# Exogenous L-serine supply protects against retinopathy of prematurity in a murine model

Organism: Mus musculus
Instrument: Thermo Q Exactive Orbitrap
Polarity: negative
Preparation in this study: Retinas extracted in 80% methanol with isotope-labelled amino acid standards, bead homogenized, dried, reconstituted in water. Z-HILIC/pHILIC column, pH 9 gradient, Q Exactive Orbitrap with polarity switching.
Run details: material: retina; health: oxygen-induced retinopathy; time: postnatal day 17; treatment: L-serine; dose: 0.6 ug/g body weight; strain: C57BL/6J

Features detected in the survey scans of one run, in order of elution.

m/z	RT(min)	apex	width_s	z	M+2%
90.0265	0.08	3.2e4	8	-	-
137.1030	0.10	6.7e4	8	-	-
120.0652	0.10	3.6e4	8	-	-
122.0841	0.10	3.1e4	7	-	-
71.0125	0.13	6.1e4	8	-	-
330.9984	0.13	3.0e4	9	-	-
72.0078	0.13	2.7e4	17	-	-
138.0182	0.13	2.4e4	9	-	-
158.1252	0.13	1.9e4	13	-	-
219.1740	0.15	8.1e4	14	1	-
94.9623	0.15	3.4e4	56	-	-
163.1113	0.15	2.1e4	10	-	-
234.9310	0.15	1.5e4	21	-	-
293.8898	0.15	1.4e4	21	-	-
256.9598	0.15	1.3e4	22	-	-
96.9761	0.17	8.7e4	67	-	-
194.9384	0.17	6.5e4	23	-	-
173.9560	0.17	6.4e4	29	-	-
292.8902	0.17	5.7e4	29	-	-
210.9124	0.17	1.6e4	11	-	-
134.9716	0.17	1.5e4	45	-	-
235.9522	0.17	1.3e4	14	-	-
197.9924	0.17	1.3e4	21	-	-
471.1165	0.17	1.2e4	26	-	-
310.9008	0.20	3.2e4	22	-	-
485.1323	0.20	3.1e4	22	-	-
155.9454	0.20	3.1e4	22	-	-
513.1634	0.20	2.3e4	19	-	-
156.9427	0.20	2.0e4	146	-	-
233.9229	0.20	1.6e4	21	-	-
221.0293	0.20	1.5e4	25	-	-
178.9822	0.23	1.6e4	26	-	-
195.9043	0.23	1.6e4	19	-	-
214.8314	0.23	1.2e4	26	-	-
174.9533	0.25	4.2e4	23	-	-
82.9528	0.27	1.2e4	25	-	-
94.9957	0.31	3.3e4	73	-	-
106.0476	0.36	2.1e4	12	-	-
168.0399	0.36	1.2e4	16	-	-
212.8333	0.38	1.8e4	22	-	-
117.9272	0.38	1.6e4	19	-	-
69.9149	0.38	1.5e4	11	-	-
161.0534	0.38	1.2e4	13	-	-
94.9627	0.49	2.6e4	26	-	-
133.0585	0.51	9.6e4	161	-	-
134.0583	0.51	6.0e4	180	-	-
205.0716	0.51	5.5e4	103	-	-
150.0293	0.51	5.1e4	113	-	-
138.0294	0.51	4.5e4	126	-	-
137.0705	0.51	3.1e4	60	-	-
199.0804	0.51	2.7e4	65	-	-
215.0560	0.51	1.7e4	16	-	-
155.0447	0.51	1.6e4	22	-	-
215.0753	0.51	1.6e4	17	-	-
139.0692	0.51	1.5e4	9	-	-
186.0850	0.51	1.5e4	22	-	-
221.9137	0.51	1.5e4	31	-	-
197.0647	0.51	1.3e4	8	-	-
135.0297	0.54	9.5e4	189	-	-
177.0403	0.54	3.4e4	91	-	-
132.0188	0.54	3.1e4	28	-	-
190.0800	0.54	2.3e4	102	-	-
126.0658	0.54	1.8e4	33	-	-
209.0818	0.54	1.6e4	20	-	-
213.0960	0.54	1.5e4	13	-	-
185.0648	0.54	1.5e4	27	-	-
122.0474	0.54	1.2e4	19	-	-
85.0394	0.58	1.5e4	23	-	-
232.1190	0.58	1.4e4	12	-	-
238.1085	0.58	1.3e4	12	-	-
158.0708	0.60	1.1e5	113	-	-
191.0923	0.60	1.0e5	189	-	-
230.1033	0.60	1.0e5	58	-	-
143.0348	0.60	1.0e5	94	-	-
142.0395	0.60	1.0e5	16	-	-
148.0613	0.60	9.7e4	182	-	-
115.0287	0.60	9.7e4	12	-	-
188.0927	0.60	9.5e4	103	-	-
151.0610	0.60	9.2e4	181	-	-
147.0297	0.60	8.9e4	103	-	-
229.0829	0.60	8.4e4	135	-	-
239.1037	0.60	8.1e4	88	-	-
201.0879	0.60	7.7e4	60	-	-
197.0817	0.60	7.6e4	16	-	-
164.0450	0.60	7.4e4	81	-	-
199.0610	0.60	7.0e4	17	-	-
255.0987	0.60	6.9e4	113	-	-
223.0723	0.60	6.3e4	86	-	-
146.0457	0.60	6.2e4	34	-	-
227.1036	0.60	6.2e4	126	-	-
191.0559	0.60	6.0e4	110	-	-
179.0559	0.60	5.6e4	107	-	-
251.1037	0.60	5.5e4	58	-	-
187.0974	0.60	5.2e4	11	-	-
213.0767	0.60	5.1e4	19	-	-
151.0497	0.60	4.9e4	27	-	-
240.0877	0.60	4.8e4	42	-	-
195.0661	0.60	4.6e4	42	-	-
188.0814	0.60	4.6e4	16	-	-
217.0829	0.60	4.6e4	89	-	-
197.0566	0.60	4.6e4	86	-	-
185.0454	0.60	4.5e4	16	-	-
144.0426	0.60	4.4e4	40	-	-
222.0770	0.60	4.4e4	13	-	-
149.0817	0.60	4.4e4	29	-	-
232.0827	0.60	4.3e4	17	-	-
257.1143	0.60	4.2e4	19	-	-
176.0450	0.60	4.2e4	16	-	-
266.1148	0.60	4.1e4	44	-	-
181.0504	0.60	4.1e4	21	-	-
212.0564	0.60	3.9e4	15	-	-
267.0988	0.60	3.9e4	41	-	-
176.0926	0.60	3.8e4	17	-	-
202.1084	0.60	3.8e4	9	-	-
207.0873	0.60	3.8e4	108	-	-
203.0561	0.60	3.7e4	32	-	-
249.0880	0.60	3.5e4	15	-	-
217.0717	0.60	3.5e4	20	-	-
208.0613	0.60	3.4e4	11	-	-
119.0474	0.60	3.4e4	53	-	-
264.0991	0.60	3.3e4	106	-	-
141.0191	0.60	3.1e4	17	-	-
215.1036	0.60	2.9e4	119	-	-
246.0983	0.60	2.9e4	15	-	-
203.0672	0.60	2.8e4	23	-	-
268.0940	0.60	2.7e4	93	-	-
236.0928	0.60	2.7e4	12	-	-
241.1193	0.60	2.6e4	17	-	-
108.0440	0.60	2.6e4	60	-	-
129.0318	0.60	2.5e4	15	-	-
230.0670	0.60	2.5e4	65	-	-
228.0989	0.60	2.4e4	84	-	-
256.0940	0.60	2.4e4	84	-	-
239.0673	0.60	2.2e4	40	-	-
262.0834	0.60	2.2e4	13	-	-
263.1038	0.60	2.2e4	20	-	-
244.1190	0.60	2.1e4	98	-	-
103.0288	0.60	2.1e4	32	-	-
156.0301	0.60	2.1e4	38	-	-
154.0395	0.60	2.1e4	32	-	-
245.0779	0.60	2.1e4	16	-	-
235.0724	0.60	2.1e4	58	-	-
197.0454	0.60	2.1e4	13	-	-
259.0936	0.60	2.1e4	94	-	-
258.0984	0.60	2.0e4	101	-	-
260.1141	0.60	2.0e4	24	-	-
172.0865	0.60	2.0e4	20	-	-
109.0598	0.60	2.0e4	69	-	-
206.1031	0.60	1.9e4	11	-	-
195.0873	0.60	1.9e4	78	-	-
231.0873	0.60	1.8e4	39	-	-
283.1300	0.60	1.7e4	12	-	-
251.9938	0.60	1.6e4	9	-	-
284.1253	0.60	1.6e4	44	-	-
158.0582	0.60	1.6e4	23	-	-
292.1304	0.60	1.5e4	13	-	-
244.1020	0.60	1.5e4	12	-	-
91.0445	0.60	1.5e4	143	-	-
204.0512	0.60	1.4e4	20	-	-
257.0779	0.60	1.3e4	13	-	-
629.2318	0.60	1.2e4	17	-	-
176.0814	0.62	7.6e4	97	-	-
170.0708	0.62	4.1e4	45	-	-
226.1084	0.62	3.3e4	16	-	-
238.0721	0.62	2.0e4	13	-	-
271.0937	0.62	1.8e4	21	-	-
78.3820	0.65	2.0e4	33	-	-
88.4862	0.65	1.6e4	43	-	-
271.1300	0.65	1.5e4	12	-	-
100.6776	0.65	1.4e4	46	-	-
244.0939	0.65	1.4e4	7	-	-
258.1097	0.65	1.4e4	19	-	-
146.0475	0.65	1.3e4	24	-	-
115.5737	0.67	1.5e4	43	-	-
150.9963	0.67	1.4e4	12	-	-
311.2943	0.69	2.0e4	52	-	-
105.0318	0.69	1.8e4	31	-	-
162.0406	0.69	1.8e4	28	-	-
214.8314	0.69	1.4e4	16	-	-
132.0319	0.69	1.4e4	8	-	-
107.0154	0.72	3.2e4	15	-	-
221.9163	0.72	1.6e4	11	-	-
280.1303	0.72	1.4e4	52	-	-
83.0372	0.74	1.6e4	70	-	-
212.8333	0.76	1.9e4	25	-	-
109.0505	0.78	2.6e4	25	-	-
254.1147	0.78	2.3e4	84	-	-
513.1632	0.78	2.2e4	25	-	-
221.9194	0.78	2.1e4	25	-	-
462.2933	0.78	1.8e4	43	-	-
69.9150	0.78	1.7e4	24	-	-
83.0431	0.78	1.7e4	51	-	-
135.9436	0.78	1.6e4	41	-	-
96.0190	0.78	1.5e4	39	-	-
226.5246	0.78	1.2e4	40	-	-
125.0535	0.78	1.2e4	37	-	-
139.0691	0.78	1.2e4	33	-	-
134.0538	0.80	4.0e4	77	-	-
78.3823	0.80	2.3e4	46	-	-
276.0990	0.80	1.8e4	23	-	-
178.0971	0.80	1.7e4	32	-	-
297.2423	0.80	1.5e4	9	-	-
100.6784	0.80	1.5e4	13	-	-
187.2112	0.80	1.4e4	123	-	-
91.0126	0.80	1.3e4	12	-	-
134.0457	0.83	3.6e4	43	-	-
145.0585	0.83	2.0e4	91	-	-
233.9229	0.83	1.4e4	34	-	-
574.7919	0.83	1.4e4	7	-	-
211.0803	0.83	1.2e4	13	-	-
191.0752	0.85	2.0e4	74	-	-
232.1190	0.85	1.6e4	40	-	-
134.0402	0.85	1.3e4	24	-	-
107.0146	0.87	5.2e4	12	-	-
124.0582	0.87	2.1e4	112	-	-
143.0810	0.87	2.0e4	99	-	-
120.0314	0.87	1.8e4	41	-	-
305.1257	0.87	1.7e4	34	-	-
238.1085	0.87	1.7e4	35	-	-
906.0907	0.87	1.5e4	57	-	-
190.0971	0.87	1.4e4	14	-	-
166.0971	0.87	1.4e4	25	-	-
256.1190	0.87	1.4e4	17	-	-
100.9843	0.87	1.3e4	17	-	-
159.0297	0.89	7.1e4	85	-	-
224.0928	0.89	6.1e4	57	-	-
122.0709	0.89	4.7e4	121	-	-
95.0602	0.89	4.2e4	122	-	-
218.0669	0.89	4.0e4	21	-	-
253.0831	0.89	3.7e4	41	-	-
120.0427	0.89	3.5e4	90	-	-
270.1097	0.89	3.1e4	38	-	-
144.0188	0.89	2.7e4	62	-	-
185.0692	0.89	2.5e4	58	-	-
205.1080	0.89	2.5e4	68	-	-
227.0925	0.89	2.4e4	24	-	-
161.0535	0.89	2.2e4	18	-	-
93.0193	0.89	2.0e4	84	-	-
204.0512	0.89	1.8e4	8	-	-
217.0910	0.89	1.8e4	39	-	-
211.0611	0.89	1.8e4	11	-	-
145.0140	0.89	1.8e4	48	-	-
134.0383	0.89	1.6e4	96	-	-
221.1030	0.89	1.5e4	46	-	-
132.0277	0.89	1.5e4	69	-	-
242.0784	0.89	1.4e4	12	-	-
163.0499	0.89	1.4e4	17	-	-
157.3088	0.89	1.4e4	87	-	-
247.0937	0.89	1.3e4	9	-	-
229.1081	0.89	1.2e4	16	-	-
164.0643	0.91	4.3e4	189	-	-
174.0406	0.91	3.2e4	60	-	-
162.0405	0.91	2.0e4	54	-	-
244.1021	0.91	1.4e4	11	-	-
280.0940	0.93	1.7e4	64	-	-
206.1033	0.93	1.5e4	41	-	-
197.9924	0.93	1.3e4	16	-	-
279.6605	0.93	1.1e4	8	-	-
91.0125	0.96	1.5e4	14	-	-
108.0319	1.00	6.0e4	177	-	-
74.0234	1.00	2.0e4	25	-	-
186.0850	1.00	1.9e4	9	-	-
69.9150	1.00	1.7e4	60	-	-
238.0721	1.00	1.6e4	12	-	-
216.0512	1.00	1.5e4	18	-	-
108.0269	1.00	1.5e4	24	-	-
235.9738	1.00	1.4e4	13	-	-
111.0379	1.02	2.0e4	69	-	-
308.1253	1.02	1.5e4	24	-	-
132.0318	1.02	1.2e4	8	-	-
245.1143	1.04	2.5e4	94	-	-
107.0600	1.04	2.0e4	18	-	-
82.0478	1.04	1.5e4	21	-	-
219.0985	1.04	1.4e4	28	-	-
162.0486	1.04	1.2e4	20	-	-
178.0800	1.07	2.2e4	110	-	-
84.6810	1.07	1.8e4	20	-	-
117.9272	1.07	1.7e4	31	-	-
121.0029	1.07	1.4e4	16	-	-
91.0128	1.07	1.3e4	18	-	-
109.0191	1.07	1.2e4	13	-	-
94.9627	1.09	2.5e4	10	-	-
188.0644	1.09	2.1e4	28	-	-
299.1475	1.09	1.5e4	27	-	-
153.0766	1.09	1.5e4	53	-	-
684.0534	1.09	1.3e4	8	-	-
153.0290	1.09	1.3e4	43	-	-
309.1209	1.09	1.3e4	7	-	-
827.7000	1.09	1.2e4	9	-	-
271.0937	1.13	1.4e4	21	-	-
226.0914	1.15	1.8e4	58	-	-
84.0191	1.17	5.8e4	113	-	-
187.0803	1.17	4.1e4	159	-	-
139.0610	1.17	3.2e4	94	-	-
214.8314	1.17	1.4e4	12	-	-
396.8636	1.17	1.4e4	8	-	-
99.0550	1.20	2.1e4	94	-	-
129.0906	1.20	1.4e4	12	-	-
141.0290	1.24	1.4e4	24	-	-
194.0556	1.24	1.2e4	10	-	-
176.0644	1.26	2.8e4	114	-	-
150.9963	1.26	1.6e4	18	-	-
827.6760	1.26	1.3e4	7	-	-
78.3516	1.26	1.2e4	51	-	-
574.7764	1.26	1.2e4	8	-	-
67.0288	1.28	6.4e4	7	-	-
231.0986	1.28	3.7e4	56	-	-
256.1190	1.28	1.6e4	12	-	-
163.0974	1.28	1.5e4	9	-	-
258.1096	1.28	1.5e4	68	-	-
162.0850	1.28	1.4e4	10	-	-
226.0832	1.30	3.3e4	29	-	-
137.0535	1.30	3.0e4	94	-	-
94.9623	1.30	2.9e4	7	-	-
253.1195	1.30	2.9e4	28	-	-
84.6819	1.30	2.3e4	11	-	-
100.6780	1.30	1.9e4	25	-	-
353.9442	1.30	1.8e4	86	-	-
148.0865	1.30	1.8e4	44	-	-
217.0910	1.30	1.8e4	57	-	-
273.1094	1.30	1.7e4	76	-	-
121.0280	1.30	1.7e4	32	-	-
115.5747	1.30	1.4e4	12	-	-
146.0474	1.30	1.3e4	39	-	-
323.1673	1.30	1.2e4	11	-	-
303.0557	1.30	1.2e4	36	-	-
93.0445	1.33	3.7e4	32	-	-
294.1098	1.33	2.6e4	19	-	-
129.0317	1.33	2.1e4	27	-	-
109.0185	1.33	1.9e4	141	-	-
284.1253	1.33	1.8e4	31	-	-
162.0487	1.33	1.8e4	19	-	-
158.0582	1.33	1.8e4	11	-	-
139.0055	1.33	1.6e4	48	-	-
244.0940	1.33	1.5e4	23	-	-
96.0190	1.33	1.5e4	11	-	-
462.2977	1.33	1.4e4	13	-	-
91.0124	1.33	1.3e4	31	-	-
629.2336	1.33	1.2e4	19	-	-
107.0553	1.40	4.1e4	16	-	-
94.9628	1.40	2.5e4	16	-	-
221.1029	1.40	1.3e4	11	-	-
163.0498	1.40	1.3e4	11	-	-
96.9835	1.42	1.9e4	78	-	-
214.8314	1.44	1.7e4	11	-	-
205.0828	1.44	1.3e4	18	-	-
238.0720	1.46	1.7e4	8	-	-
209.0567	1.46	1.5e4	14	-	-
134.8633	1.46	1.5e4	23	-	-
214.0832	1.46	1.4e4	16	-	-
221.0293	1.46	1.3e4	12	-	-
213.0961	1.46	1.2e4	12	-	-
221.9249	1.49	1.7e4	39	-	-
183.0101	1.49	1.4e4	7	-	-
277.0004	1.49	1.4e4	14	-	-
291.1100	1.49	1.2e4	35	-	-
139.0690	1.49	1.1e4	10	-	-
166.0971	1.51	1.3e4	31	-	-
100.6779	1.51	1.2e4	32	-	-
94.9959	1.53	3.1e4	47	-	-
109.0595	1.53	1.4e4	27	-	-
132.0313	1.53	1.4e4	17	-	-
109.0030	1.53	1.3e4	12	-	-
107.0547	1.56	5.1e4	43	-	-
150.0486	1.56	1.9e4	31	-	-
126.0658	1.56	1.7e4	25	-	-
108.0463	1.56	1.5e4	16	-	-
184.0694	1.56	1.5e4	37	-	-
132.0827	1.56	1.2e4	31	-	-
189.0878	1.58	5.0e4	114	-	-
164.0562	1.58	4.5e4	182	-	-
178.0970	1.58	2.0e4	39	-	-
219.0985	1.58	1.8e4	12	-	-
85.0394	1.58	1.6e4	98	-	-
158.0582	1.58	1.4e4	16	-	-
84.0442	1.60	3.8e4	132	-	-
168.0763	1.60	2.5e4	80	-	-
178.9822	1.60	1.8e4	115	-	-
211.0804	1.60	1.7e4	34	-	-
299.1475	1.60	1.6e4	22	-	-
327.1898	1.60	1.6e4	17	-	-
176.9278	1.60	1.4e4	14	-	-
309.1517	1.60	1.3e4	23	-	-
279.6615	1.60	1.2e4	49	-	-
83.0376	1.62	1.9e4	57	-	-
84.6839	1.62	1.8e4	15	-	-
109.0598	1.62	1.4e4	44	-	-
153.0767	1.62	1.2e4	17	-	-
185.0647	1.64	1.2e4	26	-	-
207.0107	1.67	2.1e4	150	-	-
256.1192	1.67	1.5e4	15	-	-
293.1256	1.67	1.3e4	20	-	-
192.0513	1.67	1.2e4	15	-	-
141.0291	1.69	1.3e4	9	-	-
129.0906	1.71	1.1e4	28	-	-
187.0721	1.73	6.5e4	178	-	-
276.0990	1.73	1.6e4	41	-	-
236.0928	1.73	1.5e4	35	-	-
109.0029	1.73	1.5e4	9	-	-
202.0802	1.73	1.4e4	9	-	-
